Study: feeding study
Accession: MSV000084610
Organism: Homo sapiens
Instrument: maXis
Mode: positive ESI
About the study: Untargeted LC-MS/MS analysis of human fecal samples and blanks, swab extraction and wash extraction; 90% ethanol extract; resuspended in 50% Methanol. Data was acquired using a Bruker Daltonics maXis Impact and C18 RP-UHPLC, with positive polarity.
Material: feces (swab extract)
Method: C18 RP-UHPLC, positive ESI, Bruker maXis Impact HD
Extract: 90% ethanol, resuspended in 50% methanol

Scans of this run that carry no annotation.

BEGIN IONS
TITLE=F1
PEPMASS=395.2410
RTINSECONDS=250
73.032 9
86.100 10
87.046 8
89.063 100
120.085 8
124.086 9
133.091 88
177.119 49
221.146 9
229.143 10
257.137 43
303.144 9
331.183 11
393.214 12
END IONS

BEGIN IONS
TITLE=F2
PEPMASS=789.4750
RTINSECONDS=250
133.091 1
177.118 1
467.233 2
468.238 1
789.475 100
END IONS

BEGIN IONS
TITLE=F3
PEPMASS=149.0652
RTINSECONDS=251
77.041 32
78.045 4
81.037 10
95.053 13
105.038 100
106.041 13
124.017 6
149.067 11
END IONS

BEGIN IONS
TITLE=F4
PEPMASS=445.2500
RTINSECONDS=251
72.083 7
137.064 73
138.068 7
179.077 16
233.087 50
234.090 8
237.118 3
250.153 100
251.156 16
252.159 2
267.180 57
268.183 12
318.170 3
445.249 8
END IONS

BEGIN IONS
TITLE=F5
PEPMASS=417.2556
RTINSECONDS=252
87.047 13
89.063 100
123.046 10
124.084 8
133.091 66
144.082 21
159.100 8
166.094 8
177.120 40
197.087 8
209.086 10
221.145 9
233.088 24
255.132 19
END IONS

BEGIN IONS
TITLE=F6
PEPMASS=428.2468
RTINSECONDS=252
89.063 8
133.091 8
144.082 2
177.120 6
209.087 2
221.144 2
233.080 3
240.124 3
251.091 3
277.106 3
425.237 11
425.740 9
426.237 3
428.247 100
END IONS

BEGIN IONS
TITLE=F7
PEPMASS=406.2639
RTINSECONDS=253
73.032 33
80.057 14
87.047 18
89.063 100
102.072 19
124.084 13
133.091 73
134.093 6
146.099 7
166.092 8
177.118 22
206.125 7
233.086 22
234.093 6
END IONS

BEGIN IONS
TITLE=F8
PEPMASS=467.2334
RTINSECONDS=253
156.084 19
181.091 9
189.076 8
193.091 8
209.088 13
233.086 10
243.119 9
251.130 8
255.126 10
256.126 7
267.129 8
343.125 9
465.273 11
467.234 100
END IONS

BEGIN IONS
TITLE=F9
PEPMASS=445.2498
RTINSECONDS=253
72.084 11
120.084 11
128.056 14
137.064 72
160.050 13
179.076 30
233.088 60
237.122 14
250.152 100
251.157 16
267.179 54
268.183 12
289.096 14
318.167 13
END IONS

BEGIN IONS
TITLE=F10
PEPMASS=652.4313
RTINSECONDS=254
255.221 23
256.224 5
359.211 5
435.291 13
545.368 18
546.374 6
574.397 23
575.401 9
592.408 100
593.411 39
594.415 7
634.419 15
635.425 5
652.431 65
END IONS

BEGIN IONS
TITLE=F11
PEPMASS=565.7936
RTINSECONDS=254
161.139 8
457.224 38
457.726 19
490.372 7
512.263 10
512.764 7
526.776 40
527.277 23
527.779 8
535.782 100
536.284 61
536.785 18
556.788 7
565.793 22
END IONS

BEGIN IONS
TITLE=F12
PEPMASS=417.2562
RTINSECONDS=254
86.099 22
89.063 97
102.072 27
123.045 26
124.084 33
133.091 100
159.097 22
167.077 40
177.118 47
209.085 34
223.101 24
233.087 35
255.130 36
293.159 22
END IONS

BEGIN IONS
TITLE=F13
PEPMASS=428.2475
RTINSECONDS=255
89.063 24
97.069 6
123.046 6
133.091 28
153.029 7
177.120 11
207.066 6
209.089 8
223.100 10
251.090 9
267.131 7
425.239 19
425.746 12
428.247 100
END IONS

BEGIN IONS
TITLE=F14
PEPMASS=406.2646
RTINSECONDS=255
89.065 6
112.080 6
133.092 9
161.138 10
166.092 8
191.024 6
193.038 6
205.038 9
233.035 100
233.089 8
234.041 12
235.048 13
255.130 6
322.087 6
END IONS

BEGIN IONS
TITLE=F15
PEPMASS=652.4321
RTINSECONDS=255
255.221 28
256.224 6
341.201 6
359.212 7
435.293 13
545.370 19
546.374 7
574.397 23
575.401 9
592.409 100
593.412 38
594.414 7
634.422 13
652.432 59
END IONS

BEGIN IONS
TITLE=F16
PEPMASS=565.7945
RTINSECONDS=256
121.070 8
161.139 12
457.224 43
457.725 23
490.372 8
512.262 13
526.777 38
527.278 23
527.778 10
535.782 100
536.284 66
536.787 21
556.789 9
565.794 24
END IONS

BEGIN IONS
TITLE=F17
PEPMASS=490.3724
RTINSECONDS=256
161.139 25
165.096 12
209.087 11
255.222 18
273.233 59
274.236 12
383.310 30
390.293 10
408.308 16
412.336 25
430.347 100
431.351 33
472.360 13
490.374 43
END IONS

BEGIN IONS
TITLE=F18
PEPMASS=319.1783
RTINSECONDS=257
106.069 9
124.081 5
134.065 18
135.072 8
136.080 5
148.082 100
149.087 11
166.093 68
167.096 5
176.078 19
194.089 53
195.092 5
258.123 5
259.156 5
END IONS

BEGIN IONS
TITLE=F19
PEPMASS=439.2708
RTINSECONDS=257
87.048 9
89.064 100
124.085 10
133.092 71
160.049 8
177.060 13
177.118 41
189.076 8
209.088 9
237.121 8
267.131 14
316.116 8
391.211 9
437.235 13
END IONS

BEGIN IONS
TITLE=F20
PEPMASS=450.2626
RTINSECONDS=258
89.063 7
124.081 10
133.091 13
166.094 6
180.109 40
181.110 5
233.077 6
267.132 6
303.183 12
357.127 6
375.138 11
447.250 14
447.755 7
450.261 100
END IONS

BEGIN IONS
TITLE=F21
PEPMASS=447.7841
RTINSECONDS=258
89.065 81
123.047 22
124.078 18
133.092 93
137.064 23
144.083 19
166.092 25
177.120 39
180.110 100
223.103 20
233.086 22
250.155 33
357.123 29
375.137 37
END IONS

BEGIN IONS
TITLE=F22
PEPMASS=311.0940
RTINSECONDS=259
92.053 18
108.049 40
127.055 3
141.059 3
154.068 11
155.075 7
156.018 36
156.083 100
157.086 5
173.065 9
218.032 9
230.089 5
245.114 11
311.094 16
END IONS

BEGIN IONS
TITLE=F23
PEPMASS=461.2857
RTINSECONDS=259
87.048 9
89.064 83
102.071 8
122.069 4
124.085 11
133.091 100
134.094 5
144.082 10
166.097 6
177.119 50
178.122 5
221.147 11
287.160 5
414.320 4
END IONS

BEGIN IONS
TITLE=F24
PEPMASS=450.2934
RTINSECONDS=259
73.032 28
80.058 11
87.048 7
89.064 100
102.072 27
124.084 24
133.091 83
177.120 20
180.109 74
181.110 9
221.148 10
303.184 10
375.138 6
448.326 25
END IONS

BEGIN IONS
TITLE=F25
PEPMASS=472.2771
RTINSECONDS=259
89.064 9
133.092 11
144.082 4
166.096 2
177.120 7
286.175 4
343.181 2
344.186 15
345.192 23
346.194 4
469.268 18
469.771 8
470.270 4
472.277 100
END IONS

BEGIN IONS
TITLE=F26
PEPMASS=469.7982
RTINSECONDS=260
89.064 7
133.091 8
177.119 6
198.067 2
225.148 2
271.155 3
283.158 2
285.171 21
286.174 4
343.179 18
344.188 100
345.191 18
346.195 3
468.269 8
END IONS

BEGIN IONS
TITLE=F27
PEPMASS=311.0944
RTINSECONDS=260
92.054 19
108.049 42
127.055 4
141.059 5
154.068 11
155.075 7
156.018 36
156.083 100
157.086 6
173.066 10
218.033 7
230.090 5
245.114 11
311.094 14
END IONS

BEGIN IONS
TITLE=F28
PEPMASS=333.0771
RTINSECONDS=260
109.106 10
212.114 8
213.112 7
214.131 7
226.085 8
229.143 29
240.107 8
241.108 22
242.113 8
243.124 10
255.122 9
257.139 100
283.122 7
285.135 27
END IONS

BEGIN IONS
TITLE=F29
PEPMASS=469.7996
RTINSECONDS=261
89.064 14
102.071 4
124.085 4
133.091 17
156.083 3
177.120 6
271.157 3
285.173 20
286.174 3
343.180 19
344.188 100
345.192 20
346.188 4
468.271 7
END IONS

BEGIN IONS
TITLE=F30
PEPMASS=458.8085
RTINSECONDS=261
86.101 43
89.064 100
109.106 34
123.048 35
133.092 97
150.064 35
177.120 27
181.093 32
195.106 26
213.172 24
237.117 28
414.319 99
415.322 42
456.333 44
END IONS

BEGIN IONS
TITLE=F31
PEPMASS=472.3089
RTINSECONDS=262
73.032 26
80.058 17
87.048 12
89.064 100
102.072 26
124.085 24
133.092 98
177.120 29
286.177 16
310.087 11
344.188 62
345.191 85
346.195 22
469.267 11
END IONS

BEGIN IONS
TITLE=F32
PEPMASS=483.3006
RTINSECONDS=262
80.058 7
87.048 9
89.064 93
102.071 14
110.076 5
124.085 12
133.092 100
134.093 6
144.083 15
166.097 5
177.120 49
178.124 7
221.148 10
394.105 5
END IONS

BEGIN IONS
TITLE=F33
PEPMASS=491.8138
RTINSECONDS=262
89.064 86
116.075 10
120.086 15
124.086 10
133.092 100
144.083 30
166.097 18
177.120 48
188.112 10
221.146 17
233.175 17
261.168 12
394.330 12
412.335 12
END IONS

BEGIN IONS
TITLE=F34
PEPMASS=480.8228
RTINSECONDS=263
73.033 9
87.048 8
89.064 100
102.072 12
124.084 11
133.092 94
134.094 9
144.085 16
156.084 9
166.096 8
177.120 52
221.147 8
394.103 8
479.269 11
END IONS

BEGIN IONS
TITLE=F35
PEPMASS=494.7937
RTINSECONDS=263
89.064 11
123.047 2
133.092 12
144.083 3
166.095 5
177.119 8
394.327 3
396.343 4
398.360 3
412.337 4
491.785 7
492.288 6
493.282 3
494.793 100
END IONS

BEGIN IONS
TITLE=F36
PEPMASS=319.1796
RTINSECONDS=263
106.070 8
124.081 7
132.087 5
134.066 21
135.073 8
148.082 100
149.087 13
166.094 59
167.097 5
176.079 20
194.090 52
229.143 8
257.140 4
259.155 4
END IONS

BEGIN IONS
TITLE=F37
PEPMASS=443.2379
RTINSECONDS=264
117.038 7
123.045 2
137.065 4
145.035 39
146.038 5
149.068 4
166.092 1
177.062 100
178.065 12
179.079 2
250.155 15
251.159 2
267.182 18
268.185 3
END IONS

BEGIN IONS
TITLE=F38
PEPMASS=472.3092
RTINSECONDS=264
89.063 9
123.048 8
133.093 12
166.093 15
209.088 13
267.135 8
271.157 8
285.172 10
286.177 15
287.141 8
344.188 27
345.195 100
346.200 22
470.285 22
END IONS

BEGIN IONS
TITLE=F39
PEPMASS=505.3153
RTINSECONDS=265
73.032 7
87.048 9
89.064 87
90.068 7
102.073 17
124.085 15
131.076 5
133.092 100
144.083 15
155.106 6
166.095 9
177.119 43
221.148 12
428.331 6
END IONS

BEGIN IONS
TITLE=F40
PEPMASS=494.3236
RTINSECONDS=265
73.033 12
80.058 24
87.049 16
89.064 96
102.072 41
120.086 9
124.086 39
133.092 100
154.129 15
172.139 12
177.120 28
189.078 17
283.144 17
323.120 12
END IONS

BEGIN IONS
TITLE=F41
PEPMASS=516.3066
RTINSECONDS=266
89.063 6
120.087 1
133.092 7
134.095 1
144.083 3
166.096 1
177.119 5
188.113 1
221.148 1
397.348 1
513.296 6
513.800 4
514.300 2
516.306 100
END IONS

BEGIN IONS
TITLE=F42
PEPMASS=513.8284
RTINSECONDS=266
89.064 77
133.092 100
134.095 14
144.084 29
166.097 30
177.119 66
184.085 11
197.086 13
221.146 18
396.344 37
414.357 36
415.360 11
431.352 11
494.315 37
END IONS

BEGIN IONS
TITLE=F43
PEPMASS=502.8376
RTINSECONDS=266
89.064 87
102.072 10
124.085 12
133.091 100
144.082 9
146.100 9
177.120 57
181.089 8
211.103 8
221.149 14
255.128 8
375.169 11
382.156 8
382.277 9
END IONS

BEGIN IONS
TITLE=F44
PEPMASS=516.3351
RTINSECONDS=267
73.032 12
80.058 6
87.048 9
89.064 81
102.072 28
124.086 20
133.092 100
144.085 7
146.099 7
155.107 9
177.120 36
209.089 7
255.224 11
513.298 15
END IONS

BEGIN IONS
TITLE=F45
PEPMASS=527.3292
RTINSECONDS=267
87.048 8
89.064 59
90.066 5
102.072 13
124.085 9
131.076 5
133.092 100
134.095 7
144.083 22
155.105 7
166.097 10
177.120 44
221.148 12
479.270 5
END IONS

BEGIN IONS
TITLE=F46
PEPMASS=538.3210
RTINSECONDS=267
89.064 5
133.092 5
144.084 3
166.097 2
177.120 4
221.147 1
535.312 6
535.814 3
536.315 2
536.812 1
538.321 100
END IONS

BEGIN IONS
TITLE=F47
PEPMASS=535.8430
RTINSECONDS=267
89.064 80
102.073 5
124.086 6
131.076 6
133.092 100
134.096 6
144.083 40
166.097 26
177.120 66
178.124 7
188.111 10
210.124 7
221.148 15
523.295 6
END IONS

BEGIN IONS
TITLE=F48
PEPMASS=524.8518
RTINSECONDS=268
87.049 9
89.064 69
102.072 12
124.086 8
131.076 7
133.092 100
134.095 5
144.083 21
155.106 5
166.098 11
177.120 49
178.123 6
221.146 12
523.294 7
END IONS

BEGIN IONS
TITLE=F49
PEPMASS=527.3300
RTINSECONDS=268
73.032 5
87.049 5
89.064 92
102.073 11
124.086 12
131.075 7
133.092 100
134.096 8
144.082 13
155.105 7
166.098 11
177.120 57
178.123 6
221.149 10
END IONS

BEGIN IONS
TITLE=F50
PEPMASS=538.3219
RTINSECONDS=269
89.065 4
133.092 7
134.094 1
144.084 2
146.100 1
166.098 2
177.121 5
221.151 1
283.127 1
382.160 1
535.312 5
535.814 4
536.311 2
538.322 100
END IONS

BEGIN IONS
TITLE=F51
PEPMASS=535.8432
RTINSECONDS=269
73.033 7
80.059 7
87.048 14
89.064 75
102.073 17
124.086 20
131.077 7
133.092 100
144.084 19
166.096 9
177.120 51
221.149 13
366.165 8
533.310 7
END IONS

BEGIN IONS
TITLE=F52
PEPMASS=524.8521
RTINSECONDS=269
89.064 88
102.072 15
123.048 13
124.086 26
133.092 100
144.082 24
155.105 20
177.121 49
209.090 13
221.148 17
267.136 18
283.132 13
481.277 12
523.293 12
END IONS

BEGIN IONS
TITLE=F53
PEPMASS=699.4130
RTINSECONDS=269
87.049 4
89.064 25
133.092 39
137.065 6
155.079 6
177.121 11
349.201 5
393.232 6
437.256 5
481.289 7
696.401 19
696.905 8
697.399 8
699.411 100
END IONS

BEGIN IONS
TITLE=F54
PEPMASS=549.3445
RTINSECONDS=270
80.058 6
87.049 7
89.064 91
102.073 11
124.086 7
131.078 6
133.092 100
134.096 8
144.083 25
155.107 6
166.099 11
177.120 56
178.125 5
221.149 18
END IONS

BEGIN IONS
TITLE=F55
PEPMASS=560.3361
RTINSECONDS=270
89.064 4
133.092 5
134.095 1
144.083 3
166.098 2
177.120 3
188.113 1
221.150 2
557.327 4
557.831 3
558.329 1
560.336 100
END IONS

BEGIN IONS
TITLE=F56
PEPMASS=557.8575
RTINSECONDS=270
89.064 72
102.073 7
133.092 100
134.096 11
144.084 45
166.099 35
177.121 68
181.093 7
188.114 11
221.148 26
265.178 7
283.187 8
287.159 7
349.200 6
END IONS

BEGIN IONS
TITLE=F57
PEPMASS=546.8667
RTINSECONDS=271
80.059 6
87.047 8
89.064 92
102.072 14
123.048 7
124.086 12
131.077 8
133.092 100
134.096 10
144.084 30
155.104 8
166.097 9
177.120 54
221.149 13
END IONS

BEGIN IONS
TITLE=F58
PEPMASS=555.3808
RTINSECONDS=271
87.049 11
89.064 78
102.072 10
122.068 9
123.049 9
124.085 7
133.092 100
144.083 49
166.097 21
177.121 62
188.112 10
209.087 8
221.149 27
311.159 8
END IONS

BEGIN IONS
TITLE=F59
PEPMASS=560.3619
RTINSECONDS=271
73.033 6
80.059 10
87.048 10
89.064 59
102.073 26
124.086 26
131.077 5
133.092 100
144.084 9
146.102 10
155.106 8
177.120 33
221.150 5
557.326 8
END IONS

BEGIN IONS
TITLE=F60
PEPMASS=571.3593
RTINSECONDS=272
87.048 7
89.064 66
102.073 11
124.087 11
131.078 7
133.092 100
134.096 10
144.084 27
155.106 8
166.098 16
177.120 53
178.124 5
188.112 6
221.149 17
END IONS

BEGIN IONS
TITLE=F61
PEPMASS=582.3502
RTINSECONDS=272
89.064 3
133.092 6
144.084 3
166.098 2
177.120 3
188.113 1
221.148 1
579.342 3
579.843 2
580.344 1
582.351 100
END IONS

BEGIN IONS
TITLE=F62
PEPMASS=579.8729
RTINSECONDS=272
87.049 7
89.064 65
102.072 8
133.092 100
134.095 9
144.084 43
166.098 32
177.121 56
178.124 7
188.112 14
210.127 6
221.149 19
273.234 5
577.362 6
END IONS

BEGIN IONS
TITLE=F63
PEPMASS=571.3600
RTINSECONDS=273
87.050 8
89.064 77
90.068 6
124.085 10
131.076 7
133.092 100
134.098 6
144.083 25
166.098 14
177.121 52
209.091 6
221.149 14
523.306 5
569.345 6
END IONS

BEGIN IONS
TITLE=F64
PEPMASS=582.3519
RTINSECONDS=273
89.064 9
102.072 2
124.086 3
133.092 15
144.084 4
166.097 2
177.121 8
221.147 2
579.339 3
579.437 5
579.846 3
580.346 1
580.442 2
582.351 100
END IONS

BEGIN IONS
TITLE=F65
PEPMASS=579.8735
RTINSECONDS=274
80.059 11
87.048 6
89.064 61
102.073 24
124.086 22
133.092 100
144.084 13
146.101 8
155.106 11
166.097 9
177.120 37
221.149 12
255.224 12
560.424 13
END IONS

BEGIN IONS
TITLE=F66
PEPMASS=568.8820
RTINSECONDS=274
89.064 67
102.072 9
124.084 14
131.076 10
133.092 100
144.084 12
177.120 55
181.091 10
209.090 9
221.149 12
301.167 8
311.159 10
359.164 14
566.402 9
END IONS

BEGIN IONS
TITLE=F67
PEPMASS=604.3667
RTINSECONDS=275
89.065 5
133.093 6
144.084 4
166.098 3
177.121 4
188.113 1
210.126 1
221.148 1
601.359 5
601.858 3
602.362 1
604.366 100
END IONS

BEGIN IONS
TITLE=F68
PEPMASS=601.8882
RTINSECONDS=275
87.049 8
89.064 67
90.069 5
102.072 12
124.087 8
133.093 100
144.084 27
155.107 7
166.098 20
175.104 5
177.121 54
178.122 5
188.113 11
221.149 17
END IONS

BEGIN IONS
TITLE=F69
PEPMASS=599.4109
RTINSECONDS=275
89.065 62
102.073 6
124.085 9
133.093 100
134.094 7
144.084 35
166.099 28
177.121 57
188.111 8
209.089 9
221.149 12
295.164 6
311.160 7
597.382 7
END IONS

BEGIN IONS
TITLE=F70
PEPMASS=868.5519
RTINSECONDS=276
133.100 3
180.111 4
211.108 3
253.210 3
303.188 3
343.185 4
440.199 9
463.203 4
565.300 2
591.345 6
592.357 2
629.300 3
866.555 2
868.550 100
END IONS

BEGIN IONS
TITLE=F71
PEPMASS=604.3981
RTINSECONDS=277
73.032 7
80.059 12
87.048 9
89.065 69
102.073 28
124.087 25
131.078 7
133.093 100
134.097 8
146.102 12
155.107 12
166.098 5
177.121 44
343.183 6
END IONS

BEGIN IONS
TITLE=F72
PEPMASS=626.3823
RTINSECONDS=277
89.065 4
133.093 7
144.085 4
166.098 3
177.121 5
188.113 1
221.151 1
343.184 1
623.068 4
623.373 4
623.873 2
624.070 1
624.377 1
626.383 100
END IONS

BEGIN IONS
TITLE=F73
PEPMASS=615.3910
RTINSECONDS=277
89.065 48
133.093 78
144.084 17
166.098 13
177.122 36
221.151 10
298.123 23
313.169 8
321.176 9
325.172 11
365.167 100
366.172 28
490.258 29
613.333 70
END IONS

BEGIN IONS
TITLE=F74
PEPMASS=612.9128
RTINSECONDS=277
89.065 31
133.093 46
144.084 9
166.098 9
177.122 27
202.094 8
221.150 9
298.124 27
313.169 10
321.176 11
325.170 11
365.168 100
366.170 27
490.257 25
END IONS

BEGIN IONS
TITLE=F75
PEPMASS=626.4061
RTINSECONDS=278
80.060 10
87.049 9
89.065 65
102.073 22
124.087 25
133.093 100
144.086 8
146.101 11
155.108 13
166.098 10
177.122 39
343.185 16
623.066 25
623.373 12
END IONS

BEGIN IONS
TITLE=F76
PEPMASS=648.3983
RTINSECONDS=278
89.065 5
133.093 7
144.085 4
166.100 4
177.122 5
178.126 1
188.114 1
221.151 1
343.184 1
611.358 1
645.391 4
645.893 3
646.392 1
648.398 100
END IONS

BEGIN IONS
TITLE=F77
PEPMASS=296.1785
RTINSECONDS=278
110.066 37
124.082 100
125.090 38
136.083 33
164.079 36
211.135 45
212.141 14
225.151 20
269.145 15
270.151 13
271.159 14
283.160 16
285.175 61
286.179 13
END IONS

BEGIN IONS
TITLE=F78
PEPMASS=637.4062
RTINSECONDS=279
87.050 10
89.065 68
102.074 10
124.087 8
133.093 100
144.085 27
166.099 19
177.122 51
178.126 8
188.114 8
221.149 15
343.184 9
387.152 15
635.314 9
END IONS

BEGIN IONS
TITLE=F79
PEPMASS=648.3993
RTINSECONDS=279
89.065 11
102.073 3
124.087 2
133.093 17
134.097 1
144.085 5
166.099 3
177.122 9
188.113 2
221.149 2
645.390 5
645.893 2
646.388 1
648.399 100
END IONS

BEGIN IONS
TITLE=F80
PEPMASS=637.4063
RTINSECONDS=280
89.065 63
124.088 13
133.093 100
134.096 9
144.085 39
155.107 14
166.098 23
177.123 52
178.127 7
188.111 13
221.149 15
343.185 11
387.152 10
635.322 13
END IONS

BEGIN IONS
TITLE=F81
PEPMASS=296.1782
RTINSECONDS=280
96.086 14
110.066 40
124.082 100
125.090 36
136.084 29
164.080 43
211.134 46
212.140 15
225.150 22
269.146 14
270.152 15
271.157 12
283.160 25
285.175 49
END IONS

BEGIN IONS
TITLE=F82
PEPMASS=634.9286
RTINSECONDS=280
89.065 64
124.085 10
133.094 100
144.085 25
166.099 10
177.064 10
177.122 59
181.107 9
211.107 9
221.149 17
223.107 12
265.172 10
343.185 13
387.149 15
END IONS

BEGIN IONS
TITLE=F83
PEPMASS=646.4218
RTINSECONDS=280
73.034 7
80.059 10
87.049 12
89.065 72
102.073 19
124.087 27
131.076 7
133.093 100
134.097 6
146.102 12
155.107 9
177.121 37
178.125 5
221.150 10
END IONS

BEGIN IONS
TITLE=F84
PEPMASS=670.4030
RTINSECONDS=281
87.048 1
89.064 7
133.091 10
134.095 1
144.082 4
166.096 4
177.119 6
188.110 2
210.125 1
221.147 2
667.395 3
667.894 3
668.392 1
670.403 100
END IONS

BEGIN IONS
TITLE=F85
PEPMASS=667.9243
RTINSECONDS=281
87.048 9
89.063 50
102.072 15
124.086 10
133.091 100
134.093 8
144.082 25
146.099 8
155.106 10
166.096 19
177.119 48
188.110 9
210.125 8
221.148 16
END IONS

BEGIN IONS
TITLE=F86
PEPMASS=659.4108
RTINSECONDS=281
80.058 10
87.047 9
89.063 71
124.086 13
131.075 9
133.092 100
144.082 34
155.106 9
166.095 18
177.119 65
221.146 19
298.119 9
531.208 59
532.213 20
END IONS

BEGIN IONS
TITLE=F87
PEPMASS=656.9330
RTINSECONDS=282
89.064 83
133.091 93
144.083 23
166.098 20
177.119 54
181.059 13
209.086 10
221.147 20
298.121 19
345.160 40
346.161 9
531.210 100
532.215 35
655.380 11
END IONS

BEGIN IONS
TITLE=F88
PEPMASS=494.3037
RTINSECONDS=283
396.335 51
397.338 16
398.341 2
414.345 100
415.349 33
416.352 4
494.304 12
END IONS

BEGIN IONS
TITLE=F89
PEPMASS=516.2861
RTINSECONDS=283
98.099 1
368.339 1
396.335 33
397.338 11
398.340 2
418.317 1
516.286 100
END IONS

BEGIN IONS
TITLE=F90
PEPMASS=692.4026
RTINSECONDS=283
87.046 2
89.061 9
102.069 2
124.082 2
133.088 14
144.080 5
166.093 4
177.116 8
188.105 2
221.142 2
430.340 2
689.392 4
689.898 2
692.403 100
END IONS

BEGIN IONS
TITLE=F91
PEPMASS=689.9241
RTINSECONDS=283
89.062 51
102.069 17
124.083 10
131.072 7
133.088 100
134.093 7
144.079 12
146.096 7
155.102 12
166.093 8
177.115 50
221.142 12
430.342 12
562.214 7
END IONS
